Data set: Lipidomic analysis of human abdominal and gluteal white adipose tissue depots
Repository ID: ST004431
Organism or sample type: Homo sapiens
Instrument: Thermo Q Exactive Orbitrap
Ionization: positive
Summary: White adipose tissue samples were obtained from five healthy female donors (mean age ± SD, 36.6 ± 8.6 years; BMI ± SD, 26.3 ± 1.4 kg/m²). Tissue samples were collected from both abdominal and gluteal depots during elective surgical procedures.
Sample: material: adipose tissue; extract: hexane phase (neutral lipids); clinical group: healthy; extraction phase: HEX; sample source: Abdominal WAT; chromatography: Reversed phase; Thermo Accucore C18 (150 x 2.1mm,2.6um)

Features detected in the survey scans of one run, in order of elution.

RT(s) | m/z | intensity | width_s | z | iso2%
1230 | 640.464 | 7.8e5 | 16 | - | -
1232 | 870.705 | 1.2e6 | 47 | - | -
1237 | 577.455 | 4.6e5 | 23 | - | -
1245 | 843.689 | 1.5e6 | 16 | - | -
1245 | 976.834 | 1.1e6 | 31 | - | -
1251 | 850.863 | 1.7e6 | 13 | - | -
1251 | 640.464 | 4.5e5 | 34 | - | -
1253 | 263.237 | 4.9e5 | 26 | - | -
1253 | 521.457 | 4.3e5 | 29 | - | -
1256 | 939.820 | 1.5e6 | 31 | - | -
1256 | 817.669 | 8.9e5 | 18 | - | -
1256 | 495.441 | 7.7e5 | 10 | - | -
1256 | 596.438 | 4.8e5 | 52 | - | -
1256 | 394.353 | 4.3e5 | 37 | - | -
1256 | 327.253 | 3.7e5 | 26 | - | -
1258 | 251.186 | 9.9e5 | 42 | - | -
1261 | 921.722 | 9.9e5 | 23 | - | -
1261 | 970.844 | 8.8e5 | 13 | - | -
1261 | 362.226 | 6.1e5 | 29 | - | -
1261 | 295.227 | 6.0e5 | 29 | - | -
1261 | 378.249 | 4.8e5 | 29 | - | -
1261 | 570.458 | 3.8e5 | 26 | - | -
1261 | 355.284 | 3.7e5 | 26 | - | -
1264 | 313.274 | 7.0e5 | 42 | - | -
1264 | 964.832 | 7.0e5 | 16 | 1 | -
1264 | 552.412 | 6.7e5 | 47 | - | -
1264 | 311.222 | 3.8e5 | 21 | - | -
1264 | 269.211 | 3.4e5 | 34 | - | -
1266 | 845.762 | 1.1e6 | 10 | - | -
1266 | 947.735 | 9.5e5 | 16 | 1 | -
1266 | 535.510 | 6.8e5 | 18 | - | -
1266 | 368.426 | 5.0e5 | 36 | - | -
1266 | 474.307 | 4.1e5 | 21 | - | -
1269 | 919.773 | 1.4e6 | 21 | 1 | -
1269 | 821.745 | 1.1e6 | 16 | - | -
1269 | 818.761 | 1.1e6 | 13 | - | -
1269 | 944.827 | 8.6e5 | 10 | - | -
1269 | 794.724 | 8.1e5 | 34 | 1 | -
1269 | 1004.864 | 6.4e5 | 13 | - | -
1269 | 612.557 | 5.7e5 | 39 | - | -
1269 | 885.810 | 5.6e5 | 13 | - | -
1269 | 768.709 | 5.0e5 | 23 | - | -
1269 | 468.391 | 4.9e5 | 29 | - | -
1269 | 464.359 | 4.1e5 | 18 | - | -
1269 | 638.573 | 3.7e5 | 26 | - | -
1269 | 313.144 | 3.3e5 | 18 | - | -
1269 | 267.196 | 3.3e5 | 26 | - | -
1271 | 889.896 | 1.5e6 | 21 | - | -
1271 | 880.778 | 1.4e6 | 13 | - | -
1271 | 957.787 | 1.0e6 | 29 | - | -
1271 | 889.878 | 1.0e6 | 21 | - | -
1271 | 961.744 | 1.0e6 | 10 | 1 | -
1271 | 488.396 | 6.1e5 | 44 | - | -
1271 | 272.259 | 5.1e5 | 34 | - | -
1271 | 279.160 | 4.6e5 | 13 | - | -
1271 | 508.385 | 4.3e5 | 31 | - | -
1271 | 327.079 | 3.6e5 | 23 | - | -
1271 | 371.316 | 3.1e5 | 29 | - | -
1274 | 844.777 | 9.8e5 | 13 | - | -
1274 | 591.535 | 9.4e5 | 13 | - | -
1274 | 509.494 | 5.0e5 | 10 | - | -
1277 | 966.847 | 7.2e5 | 16 | - | -
1277 | 279.232 | 4.9e5 | 39 | - | -
1277 | 297.243 | 3.1e5 | 13 | - | -
1279 | 395.364 | 1.2e6 | 36 | - | -
1282 | 943.842 | 7.6e5 | 23 | - | -
1282 | 339.290 | 5.7e5 | 94 | - | -
1284 | 933.795 | 1.3e6 | 13 | - | -
1287 | 883.801 | 1.5e6 | 18 | - | -
1292 | 878.695 | 1.2e6 | 16 | - | -
1292 | 948.861 | 8.1e5 | 10 | - | -
1297 | 876.993 | 1.7e6 | 21 | - | -
1297 | 847.760 | 7.4e5 | 32 | - | -
1300 | 877.665 | 1.7e6 | 29 | - | -
1305 | 601.520 | 1.4e6 | 16 | - | -
1305 | 851.609 | 8.6e5 | 11 | - | -
1305 | 821.744 | 7.4e5 | 50 | - | -
1305 | 836.510 | 6.5e5 | 16 | - | -
1308 | 835.766 | 1.1e6 | 13 | - | -
1308 | 850.491 | 7.3e5 | 16 | 2 | -
1308 | 865.433 | 6.2e5 | 18 | - | -
1311 | 850.945 | 1.2e6 | 16 | - | -
1311 | 577.471 | 5.3e5 | 26 | - | -
1313 | 468.391 | 5.5e5 | 18 | - | -
1319 | 949.745 | 1.1e6 | 24 | 1 | -
1319 | 924.740 | 8.1e5 | 34 | - | -
1319 | 263.238 | 3.4e5 | 34 | - | -
1321 | 978.849 | 1.3e6 | 16 | 1 | -
1321 | 313.274 | 9.2e5 | 37 | - | -
1321 | 419.248 | 3.5e5 | 34 | - | -
1324 | 284.332 | 3.8e5 | 71 | - | -
1326 | 867.745 | 1.2e6 | 18 | - | -
1326 | 1007.884 | 7.0e5 | 29 | - | -
1326 | 1006.881 | 6.9e5 | 34 | - | -
1326 | 646.381 | 3.6e5 | 24 | - | -
1326 | 314.269 | 2.8e5 | 47 | - | -
1329 | 923.731 | 1.1e6 | 26 | - | -
1329 | 959.805 | 9.4e5 | 10 | 1 | -
1329 | 535.510 | 8.7e5 | 21 | 1 | -
1329 | 617.551 | 5.6e5 | 18 | - | -
